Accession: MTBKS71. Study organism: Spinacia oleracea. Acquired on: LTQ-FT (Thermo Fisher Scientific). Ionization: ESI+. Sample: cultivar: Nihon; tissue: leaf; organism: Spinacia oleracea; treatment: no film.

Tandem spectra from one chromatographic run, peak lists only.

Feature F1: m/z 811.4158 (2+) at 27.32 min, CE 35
308.1636 34 / 439.0908 22 / 666.0663 208 / 666.8779 40 /
671.1883 25 / 679.8256 344 / 680.5209 429 / 722.6354 183 /
723.4934 26 / 727.3367 26 / 728.0148 43 / 736.5546 1000 /
737.3939 208 / 788.0577 145 / 789.0018 40 / 793.1478 54 /
793.9463 39 / 994.4686 46 / 995.4600 28 / 1065.3755 105 /
1066.3583 52 / 1164.4216 177 / 1165.4441 131 / 1166.4832 54 /
1221.5267 104 / 1222.4734 94 / 1223.4309 30

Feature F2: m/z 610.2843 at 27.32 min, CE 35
174.1415 25 / 192.1809 22 / 195.1470 180 / 196.0726 31 /
224.1683 30 / 236.1887 87 / 336.1536 23 / 348.3384 29 /
365.2298 148 / 366.1967 58 / 368.1645 108 / 369.2011 25 /
380.2224 20 / 397.1909 944 / 398.2175 271 / 404.3049 20 /
434.1241 24 / 436.1659 150 / 437.2379 30 / 448.1833 1000 /
449.2864 266 / 577.2413 224 / 578.2841 95 / 592.2663 33

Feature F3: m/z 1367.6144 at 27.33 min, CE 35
480.3495 1000 / 1157.7355 758

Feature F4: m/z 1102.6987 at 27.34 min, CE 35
339.1516 86 / 372.3177 41 / 485.2677 190 / 486.3293 238 /
487.2336 75 / 504.1564 57 / 505.2023 40 / 514.3561 34 /
515.3317 39 / 536.2424 24 / 537.3387 34 / 607.1986 102 /
608.2328 130 / 619.9286 32 / 633.5025 34 / 637.4331 40 /
647.3123 258 / 648.2987 298 / 665.1678 682 / 666.3156 1000 /
712.9767 29 / 745.2353 34 / 746.4395 52 / 766.4247 23 /
834.0892 31 / 860.3743 51 / 874.2798 56 / 875.1838 39 /
892.3837 126 / 893.3531 53 / 971.2932 30 / 988.9930 56 /
989.6448 25 / 1044.3740 247 / 1069.2927 22 / 1084.5623 521

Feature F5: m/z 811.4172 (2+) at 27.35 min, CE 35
308.1571 28 / 538.1948 23 / 666.0602 201 / 666.9279 31 /
671.1332 25 / 679.7538 338 / 680.4484 413 / 681.4492 21 /
714.5119 22 / 722.6400 174 / 723.4428 36 / 727.5972 62 /
728.3835 32 / 736.5588 1000 / 737.3959 200 / 780.3004 26 /
787.7485 88 / 788.5204 94 / 793.1973 94 / 793.9981 37 /
994.3736 53 / 995.4236 23 / 1065.3879 78 / 1066.4282 65 /
1164.4539 189 / 1165.4635 125 / 1166.4940 45 / 1221.4182 100 /
1222.4010 88 / 1223.5471 35

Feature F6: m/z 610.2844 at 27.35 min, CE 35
174.1260 33 / 192.2072 20 / 195.1371 179 / 196.1570 21 /
236.1489 87 / 336.2244 25 / 348.2723 22 / 365.2298 138 /
366.1967 56 / 368.1838 118 / 397.2432 946 / 398.2144 253 /
434.1990 32 / 436.1266 123 / 437.1613 21 / 448.1473 1000 /
449.2527 230 / 577.2062 210 / 578.2833 92 / 591.1841 20 /
592.2469 29

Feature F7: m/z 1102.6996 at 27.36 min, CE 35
339.1251 99 / 340.1826 51 / 357.4255 46 / 358.3723 36 /
372.2067 35 / 391.2821 42 / 392.3742 28 / 485.2412 156 /
486.2192 205 / 487.2027 86 / 504.1508 69 / 514.2853 31 /
536.3033 44 / 537.2520 67 / 598.2771 31 / 607.2513 57 /
608.3368 141 / 633.2244 49 / 647.1998 165 / 648.3441 265 /
665.2395 630 / 666.2855 1000 / 745.2634 31 / 834.2246 27 /
860.3173 52 / 874.4478 26 / 875.3390 32 / 892.1479 50 /
893.3594 81 / 971.4297 45 / 989.3831 29 / 1016.7809 31 /
1043.6182 58 / 1044.3643 300 / 1074.6243 69 / 1084.4713 362

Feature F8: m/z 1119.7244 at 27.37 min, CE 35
453.1078 100 / 616.4661 425 / 618.6033 208 / 780.5297 392 /
910.6178 280 / 924.3732 292 / 925.3141 186 / 1047.3649 148 /
1068.8962 1000

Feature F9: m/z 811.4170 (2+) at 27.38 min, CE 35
308.2827 33 / 538.1917 22 / 609.2609 22 / 666.1894 210 /
679.8185 383 / 680.4551 339 / 722.6162 187 / 723.4491 40 /
727.6055 53 / 728.4091 31 / 736.5807 1000 / 737.5239 149 /
787.6939 67 / 788.4612 118 / 793.2520 55 / 793.8864 42 /
994.4296 52 / 995.4815 26 / 1065.3406 98 / 1066.3864 65 /
1164.4417 201 / 1165.4669 170 / 1166.4490 39 / 1221.4930 97 /
1222.4908 66 / 1223.5010 21

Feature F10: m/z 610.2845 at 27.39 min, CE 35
192.1769 25 / 195.1139 168 / 224.1815 32 / 236.1455 100 /
336.2827 25 / 348.1990 21 / 365.2340 125 / 366.3199 49 /
368.2479 103 / 369.2106 33 / 397.2292 917 / 398.2817 262 /
404.1301 26 / 434.2169 34 / 436.1735 124 / 437.2716 21 /
448.1854 1000 / 449.2023 239 / 577.2090 221 / 578.2354 78 /
592.1692 43

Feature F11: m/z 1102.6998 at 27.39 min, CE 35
339.1190 108 / 357.3228 38 / 373.1247 30 / 391.2848 58 /
438.3598 22 / 485.2233 196 / 486.3583 189 / 487.2582 55 /
504.5561 32 / 505.3939 33 / 514.3138 42 / 515.4038 36 /
535.9695 21 / 598.5001 33 / 607.1866 53 / 608.2204 124 /
632.3171 25 / 633.2809 43 / 638.5193 27 / 647.1915 181 /
648.2806 331 / 665.3002 692 / 666.2869 1000 / 746.2333 41 /
835.1066 39 / 860.3018 27 / 876.3895 31 / 891.6499 26 /
892.5334 72 / 893.2996 100 / 971.4683 80 / 987.9238 25 /
989.3457 85 / 1044.3378 310 / 1074.6383 29 / 1084.5106 477

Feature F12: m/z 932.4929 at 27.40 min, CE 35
672.1468 102 / 714.8331 106 / 747.4824 111 / 799.6199 190 /
804.1807 98 / 817.4171 132 / 819.0738 94 / 837.2065 198 /
838.2004 104 / 854.9820 107 / 860.7184 531 / 861.5322 202 /
873.4915 81 / 879.9842 237 / 884.5657 181 / 892.6328 118 /
893.7374 118 / 898.0366 123 / 898.7831 1000

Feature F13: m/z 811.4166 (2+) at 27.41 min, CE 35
308.2172 48 / 421.1549 29 / 456.2357 26 / 538.2790 33 /
657.3854 44 / 665.7919 190 / 666.4677 210 / 671.0858 27 /
680.0639 1000 / 680.9790 160 / 713.5392 25 / 714.7561 25 /
722.5941 270 / 723.5915 60 / 727.5449 86 / 728.2479 42 /
736.2767 802 / 736.9873 954 / 738.0403 31 / 780.2932 35 /
787.8320 113 / 788.4547 129 / 793.1207 99 / 793.9996 69 /
994.3388 59 / 995.3352 52 / 1037.4280 25 / 1065.3823 105 /
1066.3870 110 / 1067.4153 29 / 1164.4741 291 / 1165.4700 181 /
1166.4661 60 / 1221.4578 141 / 1222.5061 121 / 1223.4521 51

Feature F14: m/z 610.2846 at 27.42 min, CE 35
174.1884 25 / 192.1272 21 / 195.1355 213 / 196.0657 25 /
224.1345 28 / 236.2420 95 / 336.2200 27 / 348.0419 30 /
365.2244 178 / 366.3000 59 / 368.0916 86 / 369.2231 27 /
380.2179 28 / 397.2349 1000 / 398.3090 316 / 404.2505 22 /
413.1871 27 / 434.3049 33 / 436.0529 136 / 437.1284 44 /
448.1535 995 / 449.2381 296 / 577.1822 238 / 578.2667 119 /
591.2269 25 / 592.2806 30

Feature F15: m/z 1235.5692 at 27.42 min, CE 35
375.4030 1000 / 536.4032 304 / 1203.6873 566

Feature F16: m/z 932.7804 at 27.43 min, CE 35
688.5984 114 / 747.5461 101 / 766.5872 94 / 793.7347 92 /
799.5337 180 / 828.0189 132 / 837.3166 532 / 851.6157 144 /
856.0329 92 / 860.3192 339 / 860.9500 512 / 861.6779 260 /
865.6399 184 / 879.6784 115 / 884.4921 97 / 892.5397 95 /
897.1020 153 / 898.2189 260 / 898.8400 1000 / 911.8802 128

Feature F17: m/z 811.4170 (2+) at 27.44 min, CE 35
308.2028 52 / 421.1847 25 / 439.0748 28 / 538.2131 29 /
555.3051 20 / 611.4254 21 / 657.3428 25 / 665.7070 173 /
666.4748 212 / 671.0624 29 / 671.8879 36 / 680.0320 968 /
680.9530 235 / 714.5558 26 / 722.6502 279 / 723.5966 53 /
727.6586 71 / 728.2901 24 / 736.2188 658 / 736.9763 1000 /
737.9634 40 / 780.2703 31 / 788.0889 250 / 789.0722 75 /
792.9744 91 / 793.9876 60 / 994.3539 64 / 995.3600 44 /
1065.3611 115 / 1066.4193 102 / 1164.4868 272 / 1165.4794 249 /
1166.4473 66 / 1221.3923 134 / 1222.4210 154 / 1223.4882 45

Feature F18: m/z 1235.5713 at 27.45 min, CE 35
701.4476 1000 / 755.2746 995

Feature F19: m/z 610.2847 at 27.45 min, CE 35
174.1077 33 / 192.1849 27 / 195.0451 163 / 224.1288 33 /
236.1419 87 / 348.2216 27 / 365.1738 137 / 366.2402 38 /
368.1292 115 / 397.2145 997 / 398.1859 219 / 404.2144 22 /
434.1981 29 / 436.0808 144 / 437.2001 24 / 448.1885 1000 /
449.1849 239 / 577.2154 227 / 578.2208 73 / 592.2358 31

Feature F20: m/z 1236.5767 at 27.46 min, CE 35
526.0802 159 / 1059.5050 1000

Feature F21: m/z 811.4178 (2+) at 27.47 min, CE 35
308.1774 30 / 666.1107 216 / 666.9749 55 / 672.0505 34 /
680.1229 625 / 680.9144 205 / 722.2867 57 / 723.0090 149 /
728.1472 48 / 736.6406 1000 / 737.4868 262 / 788.2263 150 /
788.9916 48 / 793.5428 72 / 994.5131 34 / 995.4441 40 /
1065.4716 53 / 1066.4763 70 / 1067.4929 21 / 1164.4061 141 /
1165.4829 196 / 1166.5696 59 / 1221.5376 61 / 1222.4941 102 /
1223.5161 53

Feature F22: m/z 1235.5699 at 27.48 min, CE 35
693.0540 66 / 865.3817 400 / 1181.5924 1000

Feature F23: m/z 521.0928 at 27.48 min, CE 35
345.0584 1000

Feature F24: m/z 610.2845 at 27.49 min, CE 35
174.1538 31 / 192.2021 24 / 195.1236 184 / 224.1430 25 /
236.1285 78 / 336.1391 22 / 348.2325 23 / 365.2057 140 /
366.2108 62 / 368.1514 125 / 369.2557 23 / 397.1821 998 /
398.1946 259 / 434.2082 27 / 436.1466 122 / 437.2527 26 /
448.1949 1000 / 449.1527 241 / 577.2330 249 / 578.2291 91 /
591.1634 27 / 592.1375 33

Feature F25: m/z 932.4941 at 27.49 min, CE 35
747.3396 208 / 748.0477 108 / 767.1005 133 / 789.8884 128 /
799.3832 312 / 827.8581 194 / 836.9843 215 / 837.6445 193 /
842.1695 102 / 855.7720 134 / 860.9659 531 / 861.6946 164 /
865.8689 113 / 896.7672 257 / 898.6041 1000 / 899.2176 698 /
900.1159 103

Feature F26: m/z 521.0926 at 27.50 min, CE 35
345.0655 1000

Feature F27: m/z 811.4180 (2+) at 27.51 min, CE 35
308.1703 44 / 456.2325 28 / 665.8288 118 / 666.5099 164 /
671.1618 22 / 679.7463 365 / 680.4329 480 / 681.4759 25 /
722.6095 183 / 723.4239 34 / 727.6849 80 / 728.5538 20 /
736.5969 1000 / 737.4342 170 / 780.2342 22 / 787.7609 73 /
788.4794 129 / 793.1286 73 / 793.8848 26 / 994.3869 40 /
995.3767 28 / 1065.3562 92 / 1066.3920 65 / 1164.4404 179 /
1165.5009 163 / 1166.5310 48 / 1221.4453 97 / 1222.5060 99 /
1223.5657 27

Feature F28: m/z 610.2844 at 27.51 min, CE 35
174.1466 35 / 192.2070 22 / 195.1264 181 / 224.2355 32 /
236.1614 83 / 336.2053 22 / 348.1420 21 / 365.1561 134 /
366.1275 50 / 368.1258 115 / 369.2551 27 / 380.0815 23 /
397.2001 971 / 398.2386 228 / 404.2629 20 / 413.2770 22 /
434.3182 34 / 436.0936 147 / 437.1927 29 / 448.2008 1000 /
449.2274 229 / 577.2275 233 / 578.2858 82 / 591.2473 27 /
592.2284 35

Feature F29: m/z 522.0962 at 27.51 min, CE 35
345.0408 1000 / 346.0622 661

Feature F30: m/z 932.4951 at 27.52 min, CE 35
471.1805 72 / 697.9587 130 / 714.6431 63 / 747.3342 70 /
766.3881 80 / 790.0621 117 / 799.3983 198 / 804.0909 151 /
828.4011 85 / 837.3594 64 / 860.8961 639 / 861.9572 106 /
896.7231 89 / 898.5612 1000 / 899.5615 77 / 911.8008 105

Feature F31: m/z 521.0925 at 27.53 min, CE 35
345.0344 1000

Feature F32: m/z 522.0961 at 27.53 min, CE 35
345.0412 1000 / 346.0538 738

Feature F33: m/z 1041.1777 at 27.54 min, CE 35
304.2107 424 / 561.0065 642 / 669.4683 226 / 705.3701 1000 /
878.3372 447 / 878.9819 871 / 937.6931 917 / 1024.5471 884

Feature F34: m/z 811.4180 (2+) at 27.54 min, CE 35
308.1381 27 / 657.5245 29 / 666.0716 246 / 666.9597 36 /
680.0059 626 / 680.9119 136 / 722.6082 172 / 723.4268 33 /
727.6318 57 / 728.4647 31 / 736.5342 1000 / 737.3999 226 /
780.2363 21 / 787.7351 90 / 788.4699 73 / 793.0952 91 /
793.9530 42 / 994.4053 52 / 1065.3762 86 / 1066.3835 66 /
1164.3719 166 / 1165.4453 143 / 1166.3813 44 / 1221.4146 105 /
1222.4612 90 / 1223.4763 27

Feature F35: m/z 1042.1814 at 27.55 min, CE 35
495.1833 269 / 617.1851 466 / 822.1689 517 / 865.2379 378 /
1013.8091 1000

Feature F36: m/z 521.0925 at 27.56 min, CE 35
345.0358 1000

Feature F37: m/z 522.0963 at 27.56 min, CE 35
345.1609 1000 / 346.1074 541

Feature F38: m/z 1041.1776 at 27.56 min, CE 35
319.7990 1000 / 822.1908 644

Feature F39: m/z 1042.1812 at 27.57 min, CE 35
553.3433 372 / 605.4872 455 / 659.5995 595 / 710.7891 1000 /
995.4060 647 / 1000.8123 968

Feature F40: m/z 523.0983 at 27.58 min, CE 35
345.0828 654 / 346.0399 953 / 347.0523 1000
